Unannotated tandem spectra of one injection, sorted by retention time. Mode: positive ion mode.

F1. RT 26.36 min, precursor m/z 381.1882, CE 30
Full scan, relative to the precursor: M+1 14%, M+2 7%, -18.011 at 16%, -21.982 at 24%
abundant (>20%): 381.1847 136.1247 99.3007 299.4385 77.6596 135.5266 50.1069

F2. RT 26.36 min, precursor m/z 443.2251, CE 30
abundant (>20%): 59.0602 123.0417 181.0842

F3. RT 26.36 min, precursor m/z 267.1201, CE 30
abundant (>20%): 267.1208 64.5801 53.3150 117.0623 190.3219 65.7011 144.2574 83.4462 54.6400 128.8040

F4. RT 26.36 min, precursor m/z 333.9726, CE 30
abundant (>20%): 104.9923 115.0749 320.3898 122.1151

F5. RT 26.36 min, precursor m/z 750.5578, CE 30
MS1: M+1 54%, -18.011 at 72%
abundant (>20%): 88.1120 134.1549 262.0705 107.0822

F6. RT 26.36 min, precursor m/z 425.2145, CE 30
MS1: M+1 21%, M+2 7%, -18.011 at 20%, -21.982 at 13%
abundant (>20%): 123.0417 425.2110 383.0250 272.0545 209.2073 89.0591

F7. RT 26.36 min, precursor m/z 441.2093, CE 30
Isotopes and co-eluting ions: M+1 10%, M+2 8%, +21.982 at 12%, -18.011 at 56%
abundant (>20%): 123.0420 59.3384 208.9611

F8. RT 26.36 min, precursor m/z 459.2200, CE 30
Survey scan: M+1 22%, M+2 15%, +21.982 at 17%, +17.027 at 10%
abundant (>20%): 68.7666 341.2128 64.6572 65.8865 110.4249

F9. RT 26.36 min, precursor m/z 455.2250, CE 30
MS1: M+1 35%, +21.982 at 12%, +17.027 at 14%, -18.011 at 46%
abundant (>20%): 278.1476 325.1619 119.5214 58.6986 402.2437 96.7235

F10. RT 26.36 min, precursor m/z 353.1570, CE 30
abundant (>20%): 104.9921 186.9957 353.1540 83.0527

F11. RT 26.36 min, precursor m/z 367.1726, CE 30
abundant (>20%): 104.9919 120.9868 367.1698 120.9661 202.9687 264.0812 76.0001
less abundant (5-20%): 343.1183

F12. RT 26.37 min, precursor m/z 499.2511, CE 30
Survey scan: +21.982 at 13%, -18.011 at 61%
abundant (>20%): 88.1117 369.1849 214.2131 181.0837

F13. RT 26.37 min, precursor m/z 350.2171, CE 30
abundant (>20%): 104.9920 186.9951
less abundant (5-20%): 268.9974
low abundance (<5%): 186.9732

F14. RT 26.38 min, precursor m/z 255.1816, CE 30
abundant (>20%): 255.1828 104.9923 173.0182 86.0594 170.1302 85.0756 106.9398
less abundant (5-20%): 95.8976

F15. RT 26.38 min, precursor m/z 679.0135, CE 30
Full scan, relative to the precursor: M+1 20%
abundant (>20%): 268.9980 186.9958 179.5131
less abundant (5-20%): 73.0876 81.7877

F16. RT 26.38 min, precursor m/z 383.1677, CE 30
abundant (>20%): 123.0411 95.1029 56.0633 121.0624

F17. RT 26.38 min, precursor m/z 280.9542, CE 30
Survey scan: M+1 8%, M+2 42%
abundant (>20%): 104.9921 118.9716
less abundant (5-20%): 56.5466 57.7215 72.7034

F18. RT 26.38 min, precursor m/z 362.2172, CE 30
abundant (>20%): 104.9921
less abundant (5-20%): 280.9559
low abundance (<5%): 59.0604 113.0494 75.0758

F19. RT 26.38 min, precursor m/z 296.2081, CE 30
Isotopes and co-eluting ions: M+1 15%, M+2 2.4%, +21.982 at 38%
abundant (>20%): 296.2078 211.1563
less abundant (5-20%): 126.9011 292.1842

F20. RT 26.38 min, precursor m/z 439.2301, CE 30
abundant (>20%): 439.2344 104.9923 294.0578 158.0632

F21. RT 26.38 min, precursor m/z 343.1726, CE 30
abundant (>20%): 118.9715 343.1707 88.1122 88.0245 61.0570 125.9369

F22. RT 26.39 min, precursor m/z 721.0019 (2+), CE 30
abundant (>20%): 228.9833 392.9891
less abundant (5-20%): 184.0740 191.3196 1156.5620 474.9996 170.7067

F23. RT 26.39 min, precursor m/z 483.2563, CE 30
abundant (>20%): 60.7380 321.3334 53.8299

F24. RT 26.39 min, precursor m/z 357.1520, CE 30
abundant (>20%): 59.0604 88.1117 209.0815 60.9009 65.9355

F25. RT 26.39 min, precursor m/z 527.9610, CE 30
abundant (>20%): 104.9923 186.9957 281.9546 184.8920 291.8296 70.9548 98.0859 58.0704 304.8550

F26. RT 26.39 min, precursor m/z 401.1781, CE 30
abundant (>20%): 59.0602 88.1119 160.0194 91.0099 207.2135

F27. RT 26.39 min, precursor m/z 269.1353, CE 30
abundant (>20%): 104.9921
less abundant (5-20%): 186.9951

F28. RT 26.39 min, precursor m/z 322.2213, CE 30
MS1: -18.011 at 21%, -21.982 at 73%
abundant (>20%): 322.2216 297.5029

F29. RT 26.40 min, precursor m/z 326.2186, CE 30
abundant (>20%): 326.2185 157.0976 127.1411 88.1122 258.0732 75.0782 291.0829

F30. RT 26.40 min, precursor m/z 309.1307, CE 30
abundant (>20%): 309.1310 55.0469 100.0632

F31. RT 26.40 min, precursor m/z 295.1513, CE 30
abundant (>20%): 295.1515 54.0614 123.0798 73.9767

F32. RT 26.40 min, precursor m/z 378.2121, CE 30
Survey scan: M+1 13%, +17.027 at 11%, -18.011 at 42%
abundant (>20%): 128.9529 238.1354 203.2257 74.0961 375.3540 211.8992

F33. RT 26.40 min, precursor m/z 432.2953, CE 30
abundant (>20%): 186.9952 104.9921
less abundant (5-20%): 268.9994 88.1121
low abundance (<5%): 65.8859 332.2371 59.9288

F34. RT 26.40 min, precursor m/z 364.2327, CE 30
abundant (>20%): 104.9921
less abundant (5-20%): 59.0602 186.9978 118.0175 72.9868

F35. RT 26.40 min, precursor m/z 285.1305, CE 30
abundant (>20%): 120.9868 120.9660 104.9922 203.0298
less abundant (5-20%): 138.9283 141.9625

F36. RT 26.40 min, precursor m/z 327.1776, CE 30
abundant (>20%): 327.1761 54.6284 52.7127 57.3674 70.9844 68.3517 73.6041 93.1885

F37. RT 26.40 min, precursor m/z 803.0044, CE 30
abundant (>20%): 184.0736 228.9841 401.2144 288.7863 324.8951

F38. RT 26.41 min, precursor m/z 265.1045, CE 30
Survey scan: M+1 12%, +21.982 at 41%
abundant (>20%): 265.1052 99.0274

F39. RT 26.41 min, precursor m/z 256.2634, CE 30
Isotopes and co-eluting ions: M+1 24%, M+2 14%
abundant (>20%): 256.2646 175.0336 97.9427 196.1776

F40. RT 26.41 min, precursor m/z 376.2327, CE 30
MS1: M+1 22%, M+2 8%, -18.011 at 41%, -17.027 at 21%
abundant (>20%): 88.1120 59.0603 241.7641 99.0435 128.9541 372.3544

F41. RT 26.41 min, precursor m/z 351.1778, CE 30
abundant (>20%): 104.9920 186.9953
less abundant (5-20%): 268.9986
low abundance (<5%): 351.1790 62.9818 187.9982 66.0696 202.9830

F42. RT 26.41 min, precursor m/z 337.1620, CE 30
abundant (>20%): 295.8405 50.5968 148.7014 100.9899 77.5070

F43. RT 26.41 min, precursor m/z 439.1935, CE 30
abundant (>20%): 59.0603 66.9869 166.9211 205.8383 183.1526

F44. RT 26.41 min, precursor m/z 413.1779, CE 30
abundant (>20%): 301.1405 248.9767 135.9379

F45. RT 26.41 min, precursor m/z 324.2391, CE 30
abundant (>20%): 324.2416 155.1190 159.9934 99.0520

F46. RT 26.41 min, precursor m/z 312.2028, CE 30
abundant (>20%): 62.9817 312.2033 144.9843 124.1684 151.0908 164.1062

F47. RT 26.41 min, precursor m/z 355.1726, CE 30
abundant (>20%): 191.0293 309.1307 62.4640 355.1703 57.4320

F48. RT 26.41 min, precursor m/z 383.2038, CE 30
abundant (>20%): 126.0376 123.0417 364.7610 184.1868

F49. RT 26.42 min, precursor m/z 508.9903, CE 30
abundant (>20%): 88.1119 74.0955 54.0386 55.9528 245.1655 369.2412

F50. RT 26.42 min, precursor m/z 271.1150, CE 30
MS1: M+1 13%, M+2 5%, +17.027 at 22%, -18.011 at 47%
abundant (>20%): 104.9919 107.9664 271.1164 128.9531 59.9431

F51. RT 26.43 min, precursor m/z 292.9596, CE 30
abundant (>20%): 128.9533
less abundant (5-20%): 70.3854 88.2428 107.4981 287.4121 107.0874

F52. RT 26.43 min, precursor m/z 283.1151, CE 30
abundant (>20%): 104.9921 283.1169 83.0457 77.9363

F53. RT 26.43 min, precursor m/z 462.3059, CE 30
abundant (>20%): 88.1121 128.9530 229.0431 215.9094 72.9153 53.9305

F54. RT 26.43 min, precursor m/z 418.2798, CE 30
abundant (>20%): 88.1122 74.0961 59.0605 95.9492 64.9778

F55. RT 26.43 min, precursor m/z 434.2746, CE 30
abundant (>20%): 88.1120 104.9917 128.9541 68.8843 373.3902 96.1292

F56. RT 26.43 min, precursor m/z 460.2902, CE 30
abundant (>20%): 119.0853 88.1119 59.0603 128.9533

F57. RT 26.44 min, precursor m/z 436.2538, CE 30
abundant (>20%): 149.0234 74.0963 413.0144 126.0135

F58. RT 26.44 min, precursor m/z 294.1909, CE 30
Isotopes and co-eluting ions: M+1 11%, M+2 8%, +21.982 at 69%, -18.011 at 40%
abundant (>20%): 144.3377 82.1093 50.3826

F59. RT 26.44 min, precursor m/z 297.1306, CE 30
abundant (>20%): 297.1284 158.2514 63.4817 292.0225 66.7466 106.8087

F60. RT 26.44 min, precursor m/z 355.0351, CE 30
abundant (>20%): 191.0293 128.9531 75.0076 152.1854 62.8916

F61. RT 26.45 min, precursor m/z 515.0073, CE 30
abundant (>20%): 186.9957 163.1159 85.0963 356.7187 59.0605

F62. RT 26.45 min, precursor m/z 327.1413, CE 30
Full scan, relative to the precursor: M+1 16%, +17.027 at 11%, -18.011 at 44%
abundant (>20%): 123.0414 76.3801 64.7495 54.2576

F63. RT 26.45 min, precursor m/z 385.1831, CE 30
abundant (>20%): 109.0648 147.1308 97.0650 272.9507 351.9286

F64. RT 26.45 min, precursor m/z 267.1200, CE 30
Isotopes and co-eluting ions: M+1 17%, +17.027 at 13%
abundant (>20%): 267.1198 209.0782 63.1165 175.3805 85.2750 161.2915

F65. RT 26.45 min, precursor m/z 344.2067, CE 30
abundant (>20%): 88.1118 90.1892 176.4744 217.4410 59.7537 57.7215 62.5558 249.5887 51.6038

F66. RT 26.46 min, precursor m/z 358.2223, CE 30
abundant (>20%): 88.1123 138.1146 168.0426 100.9873

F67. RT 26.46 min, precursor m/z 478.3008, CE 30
abundant (>20%): 88.1119 59.0606 186.0217 121.0567

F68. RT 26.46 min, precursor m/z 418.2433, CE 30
abundant (>20%): 88.1120 59.0605 98.0431 138.0150

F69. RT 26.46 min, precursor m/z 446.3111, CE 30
abundant (>20%): 88.1121 139.1706 59.0604 272.8848

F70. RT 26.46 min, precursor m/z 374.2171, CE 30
abundant (>20%): 88.1119 128.9532 59.0604 74.0965 204.9117 83.0704 144.8297 257.8235

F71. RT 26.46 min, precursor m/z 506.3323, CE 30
abundant (>20%): 88.1116 470.2946 71.8268 161.5329 95.0487

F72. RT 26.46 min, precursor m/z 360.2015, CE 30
abundant (>20%): 88.1120 59.0606 234.9011 255.8489

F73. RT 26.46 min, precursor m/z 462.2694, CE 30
abundant (>20%): 88.1118 128.9537 138.8850 111.9619 112.8830 55.0081 114.0762

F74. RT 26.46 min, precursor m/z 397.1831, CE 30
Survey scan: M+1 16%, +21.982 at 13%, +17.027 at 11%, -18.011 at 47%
abundant (>20%): 63.0916 128.9541 146.8260 256.0085

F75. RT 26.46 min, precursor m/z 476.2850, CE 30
abundant (>20%): 306.8518 59.0605 314.0635 75.2852 62.7541 98.1775 62.3563

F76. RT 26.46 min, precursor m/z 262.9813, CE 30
abundant (>20%): 164.9202 132.1382 142.9385
less abundant (5-20%): 104.9919 66.0849

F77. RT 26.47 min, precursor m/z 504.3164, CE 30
abundant (>20%): 88.1118 317.5081 57.1746 131.5176 131.6212 72.7563 275.0013

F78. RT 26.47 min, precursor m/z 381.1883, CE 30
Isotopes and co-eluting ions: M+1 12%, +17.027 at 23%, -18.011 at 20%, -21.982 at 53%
abundant (>20%): 381.1863 375.4245 206.9711 307.9960 338.3940

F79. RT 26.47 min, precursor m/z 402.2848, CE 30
abundant (>20%): 88.1120 59.0602 76.0360 111.0657

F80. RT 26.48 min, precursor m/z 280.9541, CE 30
abundant (>20%): 104.9916 112.9831 196.1830

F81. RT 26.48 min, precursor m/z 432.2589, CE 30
abundant (>20%): 88.1120 59.0602 74.0966 186.9952 60.0808 337.2749 112.9281 85.0850

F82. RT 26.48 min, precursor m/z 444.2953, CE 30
abundant (>20%): 88.1118 189.8445 349.3080 253.7475 65.0254 397.0065 64.9601 224.9958

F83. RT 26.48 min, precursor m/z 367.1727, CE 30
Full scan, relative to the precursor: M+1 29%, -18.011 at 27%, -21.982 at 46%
abundant (>20%): 209.1953 167.2207 107.1271

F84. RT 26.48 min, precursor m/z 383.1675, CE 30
abundant (>20%): 164.9209 123.8397 347.0280

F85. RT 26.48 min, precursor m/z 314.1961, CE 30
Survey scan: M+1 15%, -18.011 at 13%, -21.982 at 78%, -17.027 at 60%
abundant (>20%): 88.1113 120.7024 207.7018 54.3219 85.7236 89.4824

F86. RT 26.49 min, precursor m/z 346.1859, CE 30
abundant (>20%): 74.0965 88.1117 337.0424 302.8026 184.1712

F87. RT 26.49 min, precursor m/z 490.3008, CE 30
abundant (>20%): 258.2229 88.1116 356.6689 222.0732

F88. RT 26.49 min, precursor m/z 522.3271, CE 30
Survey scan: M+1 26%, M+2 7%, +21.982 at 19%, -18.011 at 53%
abundant (>20%): 88.1118 139.9672 79.7548 81.7334 94.5223

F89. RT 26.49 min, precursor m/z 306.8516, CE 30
abundant (>20%): 164.9205
less abundant (5-20%): 81.1976 158.4208 64.1365 67.4898

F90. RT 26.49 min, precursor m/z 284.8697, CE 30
abundant (>20%): 164.9203
less abundant (5-20%): 66.9446 74.6753 197.3138 63.3656

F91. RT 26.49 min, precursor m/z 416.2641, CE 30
abundant (>20%): 88.1120 59.0605 294.2890 290.2805

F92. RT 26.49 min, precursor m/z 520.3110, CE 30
abundant (>20%): 88.1121 145.9310 68.8472 200.7001 57.1101

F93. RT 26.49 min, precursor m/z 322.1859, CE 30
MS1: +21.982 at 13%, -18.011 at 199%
abundant (>20%): 88.8974 119.1537 64.0646 53.9715 51.0158

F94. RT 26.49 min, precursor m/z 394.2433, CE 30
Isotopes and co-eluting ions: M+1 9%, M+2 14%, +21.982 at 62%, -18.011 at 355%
abundant (>20%): 88.1121 93.3962 55.5270 61.7192 129.8155 63.1023 186.8035 149.8948 143.7870

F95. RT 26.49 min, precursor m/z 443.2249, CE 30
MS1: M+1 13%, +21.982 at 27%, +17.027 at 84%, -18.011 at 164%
abundant (>20%): 203.4972 112.6209 149.9655 89.5569 72.9957 171.0037 67.1284

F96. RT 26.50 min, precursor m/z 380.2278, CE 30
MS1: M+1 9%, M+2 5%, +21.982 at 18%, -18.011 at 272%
abundant (>20%): 53.6927 189.7826 155.4250 109.7981 76.4469 51.4661

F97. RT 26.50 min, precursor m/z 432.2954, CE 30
abundant (>20%): 88.1120 104.9919 417.2541 284.3567 102.9002

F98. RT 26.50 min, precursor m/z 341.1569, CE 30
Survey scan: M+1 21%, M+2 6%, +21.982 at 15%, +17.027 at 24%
abundant (>20%): 341.1545 209.0784 303.0961 255.0885 97.0462

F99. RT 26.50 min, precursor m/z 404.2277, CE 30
abundant (>20%): 88.1120 164.9207 233.9811 349.9565 140.9108 345.1357 107.1363

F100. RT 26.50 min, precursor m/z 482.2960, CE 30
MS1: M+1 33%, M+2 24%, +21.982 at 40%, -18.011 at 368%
abundant (>20%): 84.1248 73.9908

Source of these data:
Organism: Caenorhabditis elegans
Acquired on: Thermo Orbitrap ID-X Tribrid
This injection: method: positive mode lipidomics, C18; material: whole worms (day 1 adults); time: day 1 adult; genotype: osm-8(dr170) ptr-23(dr180) double mutant; medium: NGM plates with OP50, 51 mM NaCl; sample source: C.Elegans tissue
Project: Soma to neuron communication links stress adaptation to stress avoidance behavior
